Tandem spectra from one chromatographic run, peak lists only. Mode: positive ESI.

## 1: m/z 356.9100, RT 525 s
90.9768 999
220.9348 616
288.9220 295
221.9365 30
339.2273 28
287.8835 22
341.2067 21
132.1241 19

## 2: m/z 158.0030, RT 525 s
125.0026 999
106.9920 467
97.0077 416
90.9768 304
128.9508 283
102.0914 200
146.9614 191
135.9453 134
78.9973 107
153.9562 90
125.9610 76
90.9478 64
88.9685 54
117.9596 50

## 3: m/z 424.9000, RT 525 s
90.9767 999
220.9348 865
288.9219 498
84.8652 31
75.8973 26

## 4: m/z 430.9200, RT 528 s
90.9768 999
226.9522 879
158.9644 816
363.1169 64
80.9478 61
396.1164 46
395.0581 43
227.9560 42

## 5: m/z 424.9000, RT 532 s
90.9768 999
220.9350 985
288.9220 531
221.9397 54
335.2213 43
415.9567 41
235.1315 37
244.2229 36
111.8726 35
217.1345 34

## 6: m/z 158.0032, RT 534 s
125.0026 999
97.0077 421
106.9920 420
90.9768 286
128.9508 264
146.9614 204
102.0915 185
135.9454 133
153.9562 98
78.9974 91
125.9612 84
90.9477 73
88.9686 67
107.9503 60

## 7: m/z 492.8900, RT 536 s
288.9217 999
90.9767 710
220.9350 653
91.9274 49
332.2976 48
387.4182 48
117.1572 47
219.2407 46
302.2184 46

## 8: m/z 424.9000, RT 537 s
90.9768 999
220.9347 780
288.9216 444
140.4190 33
375.5316 33
102.8015 30
129.5800 28

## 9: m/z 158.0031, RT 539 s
125.0026 999
97.0077 437
106.9921 419
128.9507 299
90.9767 260
102.0914 202
146.9614 192
135.9455 128
153.9560 106
90.9477 100
78.9972 87
117.9597 56
125.9612 53
88.9685 48

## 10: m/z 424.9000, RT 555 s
90.9767 999
220.9347 716
288.9210 381
395.7930 35
236.9262 31
96.1192 28

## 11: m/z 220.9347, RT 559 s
90.9767 999
178.1227 498
119.0493 432
163.0393 320
174.9852 186
163.0750 149
135.0439 132
91.0542 117
198.0007 97
84.9597 20

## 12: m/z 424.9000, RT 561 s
90.9767 999
220.9346 731
288.9209 430
281.0669 38
139.0632 34
149.8139 33
135.1740 33
100.9832 32
83.9278 31

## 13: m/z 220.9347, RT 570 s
90.9767 999
178.1225 604
119.0492 575
163.0393 395
91.0542 197
174.9849 195
163.0750 173
135.0438 166
198.0017 42
84.9597 30
100.1320 26

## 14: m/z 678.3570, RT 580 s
135.0803 999
209.1174 748
493.2617 448
494.2597 148
173.0952 93
463.4771 75
167.8659 70
460.3370 69
80.0744 50

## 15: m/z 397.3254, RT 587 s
379.3140 999
380.3167 485
397.3242 331
357.1452 32
198.8384 29
268.9879 24
95.0162 24

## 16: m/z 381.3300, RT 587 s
381.3297 999
87.0442 494
145.0429 170
129.0480 130
363.3183 51
91.9267 37
364.3190 33
365.2953 32
288.3573 28
162.9453 24
348.1554 24
181.1859 23
82.0681 22

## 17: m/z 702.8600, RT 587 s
226.9517 999
158.9642 443
90.9767 395
362.9263 179
294.9401 44
430.9084 37
651.4852 36
306.3576 31
216.7923 30
146.8937 28
120.9215 26

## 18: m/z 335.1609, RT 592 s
335.1607 999
90.9767 160
226.9523 112
158.9641 101
178.1053 34
114.8858 29
302.1073 26

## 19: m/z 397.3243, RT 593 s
379.3139 999
380.3168 452
397.3246 321
357.1484 41
145.0430 29
192.9462 23
229.9605 23
95.9431 22
352.3186 22
92.9584 21
185.9631 20

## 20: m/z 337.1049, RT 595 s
337.1049 999
299.0608 116
296.1505 68
184.8893 53
80.9479 16
283.0296 14
212.7997 13
77.9736 10

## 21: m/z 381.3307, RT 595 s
381.3301 999
87.0441 334
145.0428 250
129.0480 131
363.3188 86
131.0269 27
297.3709 20

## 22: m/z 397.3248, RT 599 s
379.3138 999
380.3170 404
397.3248 260
357.1475 96
91.9284 21
365.3618 20
260.9707 17
302.0904 17
245.9184 17
249.8203 16
155.0269 15

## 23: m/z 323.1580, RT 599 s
323.1589 999
87.0441 663
152.8969 91
130.1029 73
90.9766 70
80.0315 55

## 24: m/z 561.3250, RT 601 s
561.3242 999
515.3187 191
516.3248 52
90.9766 50
288.9231 38
457.2747 38
358.2007 36
275.0205 32
503.4528 31
80.9482 31
303.6808 30
173.9389 26

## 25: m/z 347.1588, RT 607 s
347.1595 999
90.9767 168
185.0571 33
93.0262 32

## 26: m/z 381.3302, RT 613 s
381.3299 999
145.0428 241
129.0479 197
87.0441 136
363.3184 73
365.2991 33
364.3219 31
131.0273 19
366.3027 13
113.0162 11
347.2890 9
91.9263 9
95.0160 9
244.8435 8

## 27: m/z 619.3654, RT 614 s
619.3660 999
573.3571 174
574.3630 35
515.3205 31
185.0319 23
102.9733 22
348.9572 21
243.8251 20
191.1500 20
229.9152 19

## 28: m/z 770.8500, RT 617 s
226.9516 999
158.9641 519
90.9767 374
362.9278 221
430.9116 94
227.9539 34
294.9390 27
732.9164 24
677.9632 24
710.0504 24
87.8714 20
213.1801 20

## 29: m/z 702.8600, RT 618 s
226.9515 999
158.9641 468
90.9767 403
362.9269 213
430.9128 34
226.9291 33
227.9559 31
294.9382 31
87.0443 28
184.0732 19
532.4990 17
390.2904 15
89.0596 15
150.8544 13

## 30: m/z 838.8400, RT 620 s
226.9517 999
158.9643 421
90.9768 266
362.9262 261
430.9156 186
294.9383 40
132.0303 20
176.1951 19
84.0322 16
85.0333 15

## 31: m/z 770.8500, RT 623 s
226.9515 999
158.9643 438
90.9767 292
362.9267 222
430.9139 114
294.9389 19
227.9554 19
699.4443 17
298.0754 16
241.1749 14

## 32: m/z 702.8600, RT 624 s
226.9517 999
158.9642 527
90.9767 351
362.9265 191
294.9384 70
430.9132 67
227.9556 24
91.9277 13
686.6160 13
87.0443 12
183.0409 11
220.9778 11
83.0451 11

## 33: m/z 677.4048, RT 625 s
677.4081 999
172.1156 154
204.0876 154
116.0527 151
631.4055 120
200.9521 111
573.3596 38
90.9765 25
184.8894 25
663.4422 25
456.7824 24
252.8765 20
499.5712 20
477.1287 19

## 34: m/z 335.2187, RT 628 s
335.2186 999
90.9767 454
158.9642 277
226.9510 132
213.1135 42
134.1500 26
295.1637 23
165.8039 21

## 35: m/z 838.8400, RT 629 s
226.9516 999
158.9640 476
90.9766 328
362.9268 200
430.9145 184
294.9385 71
227.9552 28
562.4562 18
363.9277 17
392.0226 17
460.4066 16
540.6897 16
195.0274 16
201.9326 14

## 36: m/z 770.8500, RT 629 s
226.9517 999
158.9642 501
90.9767 400
362.9272 244
430.9136 85
294.9377 28
518.8719 16
522.1669 15
522.0078 14
644.5272 14
139.0149 11
85.8898 11

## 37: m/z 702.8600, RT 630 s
226.9518 999
158.9642 476
90.9766 400
362.9265 169
430.9127 58
294.9379 48
227.9546 38
227.1999 20
363.9294 18
89.0598 16
619.1812 11

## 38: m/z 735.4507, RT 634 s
735.4500 999
226.9514 134
689.4470 125
158.9640 92
90.9766 64
690.4420 62
631.4085 29
184.0738 23
83.9556 17
472.9033 16
147.0289 15

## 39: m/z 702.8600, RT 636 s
226.9517 999
158.9642 484
90.9767 407
362.9267 188
430.9120 44
227.9551 42
294.9388 39
87.0441 34

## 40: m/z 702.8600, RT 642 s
226.9517 999
158.9642 528
90.9767 342
362.9268 166
294.9394 44
430.9137 35
227.9550 34
89.0598 26
87.0441 23

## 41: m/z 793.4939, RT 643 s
793.4915 999
747.4902 150
226.9514 39
748.4839 36
343.2241 27
250.8829 26
291.2092 22
90.9766 22
584.2103 22
419.7603 22
457.8825 21
126.0298 19
238.7499 19
185.8983 19

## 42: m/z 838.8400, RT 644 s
226.9516 999
158.9643 401
90.9767 263
362.9270 258
430.9135 226
294.9395 44
227.9548 26
87.0442 24
431.9162 19
498.8987 15
216.9221 13
328.0371 12
363.9282 12
483.7235 11

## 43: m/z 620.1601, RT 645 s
575.1016 999
576.1051 366
158.9641 38
87.0441 37
90.9771 37
585.8500 37
506.0287 35
230.2784 33

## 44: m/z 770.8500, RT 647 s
226.9517 999
158.9642 489
90.9767 385
362.9266 206
430.9150 96
294.9388 42
227.9547 39
157.1222 15
632.6730 10

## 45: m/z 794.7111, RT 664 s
794.7112 999
513.4388 466
514.4418 162
397.7522 8
636.4105 8
785.9315 8
391.0231 7
202.9580 6
135.1157 6

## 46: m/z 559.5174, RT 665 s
559.5170 999
90.9766 19
357.1474 14
397.2970 13
162.9984 12
454.2811 9
459.1295 9
129.9878 9
315.1433 9
518.4108 8
87.0437 8
368.8352 8
89.0599 8
123.1478 8

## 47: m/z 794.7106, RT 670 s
794.7110 999
513.4390 475
514.4421 182
158.9643 10
371.1651 7
226.9523 7
514.3629 6
130.8447 6
632.6570 5
741.2844 5

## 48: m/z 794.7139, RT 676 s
794.7117 999
513.4393 449
514.4410 153
226.9519 57
158.9643 22
495.0065 14
388.1142 13
508.2955 13
199.9182 13
286.9918 12
371.1598 12
109.1008 12
218.9207 11

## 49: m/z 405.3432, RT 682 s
405.3437 999
184.8890 345
360.3238 146
252.8769 99
135.0034 56
269.8671 46
143.1072 39
90.9765 35
268.9975 35
255.9330 28
303.2824 27

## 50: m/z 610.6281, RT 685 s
282.2780 999
310.3088 960
565.5664 444
309.3258 388
327.3367 328
566.5690 312
281.2949 261
299.3056 159
107.9667 141
283.2856 114
328.3380 82
532.6534 81
544.4037 76
313.0018 74

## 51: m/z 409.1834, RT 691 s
172.1156 999
116.0529 775
204.0878 219
173.1191 127
117.0566 44
89.0421 41
205.0907 29
128.1435 26
130.0687 17
88.0216 11
118.0686 10

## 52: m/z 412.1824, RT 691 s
371.1636 999
107.9668 305
172.1156 291
372.1663 265
116.0532 186
90.9768 168
174.1115 134
173.1191 112
158.9647 97
118.0490 60
82.9451 47
117.0561 43
208.9460 37
140.9739 36

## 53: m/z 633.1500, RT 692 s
633.1517 999
226.9516 475
90.9767 270
158.9642 242
107.9668 46
243.9424 32
282.2823 28
362.9269 26
540.7750 23
273.8525 23
117.0913 22
100.9987 21
87.0446 20
96.9065 19

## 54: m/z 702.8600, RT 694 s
226.9517 999
158.9642 554
90.9767 372
362.9262 169
87.0441 64
430.9143 53
227.9556 46
294.9386 44
508.7004 13
159.9672 12
95.0857 12
325.6969 11
203.1274 10
89.0595 10

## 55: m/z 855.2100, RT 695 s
855.2072 999
91.0575 138
226.9520 112
357.0690 79
301.0583 57
158.9643 53
358.0676 52
287.0068 47
361.0270 44
300.0606 37
356.0715 35
359.0681 33
90.9766 33
93.0543 32

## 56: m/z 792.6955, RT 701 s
792.6965 999
513.4398 208
511.4240 206
514.4417 78
512.4282 70
130.1588 40
226.9522 39
216.9232 29
90.9768 24
80.9481 16
158.9650 10
352.8966 6
628.0720 5
131.1622 5

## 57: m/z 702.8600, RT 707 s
226.9517 999
158.9643 524
90.9767 409
362.9265 169
227.9550 53
430.9137 53
294.9377 43
87.0443 40

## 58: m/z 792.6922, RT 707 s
792.6959 999
511.4230 240
513.4395 225
512.4261 95
514.4437 83
226.9512 58
216.9232 41
158.9643 32
385.1808 26
90.9768 24
130.1595 15
80.9481 13
514.5144 9
334.7886 8

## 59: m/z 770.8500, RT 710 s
226.9519 999
158.9643 494
90.9767 346
362.9265 227
210.1855 210
430.9137 109
227.9551 50
294.9387 37
227.2119 36
211.1886 13
489.4395 12

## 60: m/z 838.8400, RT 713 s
226.9518 999
158.9643 489
90.9768 287
362.9270 241
430.9135 212
87.0443 86
227.9551 55
294.9384 45
363.9302 22
117.0913 12
91.9281 12
787.2640 12
115.0757 11
406.3211 10

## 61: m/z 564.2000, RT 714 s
282.2787 999
310.3098 919
309.3261 299
281.2948 289
327.3365 181
299.3054 147
90.9767 104
107.9668 54
158.9642 28
191.8396 26
226.9509 26
181.2236 24
351.1929 23
501.0774 22

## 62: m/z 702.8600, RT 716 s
226.9517 999
158.9643 484
90.9767 382
362.9267 201
430.9143 60
294.9375 48
227.9544 44
87.0442 28
669.4302 20
363.9299 18

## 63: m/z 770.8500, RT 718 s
226.9519 999
158.9644 448
90.9767 352
362.9268 196
430.9134 135
210.1850 76
294.9387 52
227.9555 25
191.7729 18
417.0038 16
181.9495 16
442.7988 15
91.9276 15
181.9662 14

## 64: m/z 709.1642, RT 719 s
709.1663 999
226.9517 324
216.9228 155
87.0442 146
158.9638 143
496.2666 142
428.3890 102
686.6565 102
576.1489 100
89.0597 92
80.9483 90
476.0112 85
552.3319 82

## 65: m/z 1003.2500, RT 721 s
1003.2417 999
91.0575 548
357.0697 421
158.9642 313
90.9766 270
287.0059 143
226.9518 141
356.0707 137
362.0260 133
167.0558 124
361.0249 121
359.0273 108
360.0278 96
431.0868 87

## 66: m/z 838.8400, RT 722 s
226.9516 999
158.9642 428
362.9269 253
90.9767 238
430.9142 157
87.0443 84
294.9391 39
227.9559 31
498.9049 15
363.9300 14
431.9170 14
638.9143 11

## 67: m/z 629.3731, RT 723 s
629.3722 999
90.9767 350
158.9645 261
226.9520 212
91.0571 55
285.0118 45
357.1485 43
273.2946 38
225.0440 37
356.0699 37

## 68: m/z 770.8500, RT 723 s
226.9517 999
158.9643 466
90.9767 301
362.9267 220
430.9144 105
227.9549 44
294.9384 41

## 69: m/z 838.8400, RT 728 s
226.9518 999
158.9643 472
90.9767 304
362.9268 279
430.9141 200
87.0441 65
294.9373 58
227.9553 34
363.9282 12
431.9168 10

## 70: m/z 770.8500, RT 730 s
226.9518 999
158.9643 528
90.9767 381
362.9267 186
430.9133 102
227.9559 42
210.1848 37
294.9381 30

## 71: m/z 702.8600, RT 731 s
226.9517 999
158.9643 527
90.9767 396
362.9264 191
294.9380 51
430.9123 44
227.9550 36
87.0442 20

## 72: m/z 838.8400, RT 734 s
226.9518 999
158.9643 456
362.9268 279
90.9767 250
430.9147 195
87.0442 56
294.9387 52
227.9561 45
91.9274 13
431.9144 11
498.9006 11
363.9282 11

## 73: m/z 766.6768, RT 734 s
766.6797 999
485.4073 470
486.4113 189
226.9513 116
90.9767 61
158.9641 57
564.0526 14
267.1366 13
342.8316 12
146.0212 12
115.9242 12
348.3893 12

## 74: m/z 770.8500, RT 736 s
226.9518 999
158.9643 489
90.9767 366
362.9264 234
430.9138 101
227.9541 49
294.9378 41
159.9676 11

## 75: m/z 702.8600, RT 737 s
226.9518 999
158.9644 499
90.9768 386
362.9268 216
430.9140 50
294.9381 41
227.9554 35
87.0443 23
159.9682 12

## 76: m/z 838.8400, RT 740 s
226.9518 999
158.9643 458
90.9768 271
362.9264 246
430.9138 215
294.9389 53
87.0443 49
227.9554 39
498.9028 21

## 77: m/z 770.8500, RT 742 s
226.9518 999
158.9643 501
90.9767 365
362.9266 175
430.9138 101
227.9554 48
294.9382 35

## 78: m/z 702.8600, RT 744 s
226.9518 999
158.9643 513
90.9768 360
362.9267 197
430.9138 56
294.9388 54
227.9550 39
87.0441 24
159.9681 17
363.9299 15

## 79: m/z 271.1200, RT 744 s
135.0030 999
230.1404 716
231.1239 377
162.9981 328
254.2481 169
225.1097 60
148.0868 59
90.9766 58
149.0712 43
124.0869 42
156.0812 37
151.0605 33
139.1737 33
138.0596 33

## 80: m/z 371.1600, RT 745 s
371.1640 999
283.2639 105
185.0201 88
107.9668 87
323.8739 81
90.9766 77
89.0028 61

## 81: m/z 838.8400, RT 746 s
226.9518 999
158.9643 479
90.9768 272
362.9267 229
430.9142 180
87.0442 50
294.9384 43
227.9553 37
673.2905 20
431.9199 18
498.8992 12

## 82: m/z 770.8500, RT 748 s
226.9518 999
158.9643 465
90.9768 329
362.9269 194
430.9132 102
227.9546 51
294.9386 38
159.9678 15

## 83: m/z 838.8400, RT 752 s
226.9518 999
158.9643 464
362.9264 278
90.9767 273
430.9140 210
294.9378 63
227.9556 46
87.0441 40
498.8997 22
431.9157 20
363.9304 11

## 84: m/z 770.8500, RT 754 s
226.9517 999
158.9643 502
90.9767 356
362.9268 213
430.9140 100
294.9386 41
227.9548 35
159.9677 15
363.9290 15

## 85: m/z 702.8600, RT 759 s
226.9517 999
158.9642 510
90.9767 392
362.9267 174
227.9550 54
294.9388 47
430.9139 47
87.0442 44
159.9673 15
363.9306 12

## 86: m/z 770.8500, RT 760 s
226.9517 999
158.9642 531
90.9767 361
362.9264 220
430.9130 101
227.9550 50
294.9386 49
159.9675 15
363.9296 15

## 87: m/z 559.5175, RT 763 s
559.5175 999
519.2610 178
90.9768 32
135.0025 11
82.9449 10
226.9510 10
357.1452 9
457.4535 8
218.9208 8
80.9481 7
187.9411 7
284.1177 7
158.9633 7

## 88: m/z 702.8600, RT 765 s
226.9516 999
158.9641 554
90.9767 408
362.9262 188
227.9552 56
430.9135 54
87.0442 52
294.9387 50
159.9679 15
363.9293 13

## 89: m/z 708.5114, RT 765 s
495.2651 999
439.2035 629
607.3914 520
551.3278 470
496.2687 350
663.4540 327
383.1403 310
608.3936 250
664.4568 209
552.3322 206
440.2055 147
327.0784 104
384.1444 79
226.9512 54

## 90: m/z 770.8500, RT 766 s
226.9517 999
158.9642 507
90.9767 351
362.9266 241
430.9141 114
294.9384 50
227.9548 42

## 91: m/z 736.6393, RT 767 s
736.6328 999
226.9518 216
455.3610 214
457.3769 203
158.9641 114
90.9766 113
456.3628 67
243.9425 65
458.3805 62
107.9666 42
362.9289 13
543.4880 11
471.2054 11
189.9621 10

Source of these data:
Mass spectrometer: Q Exactive
Study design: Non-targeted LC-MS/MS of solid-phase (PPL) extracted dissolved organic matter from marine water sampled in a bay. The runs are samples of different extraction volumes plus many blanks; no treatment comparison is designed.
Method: positive mode
Run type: blank
Dataset: Marine DOM Hawaii K-Bay Survey
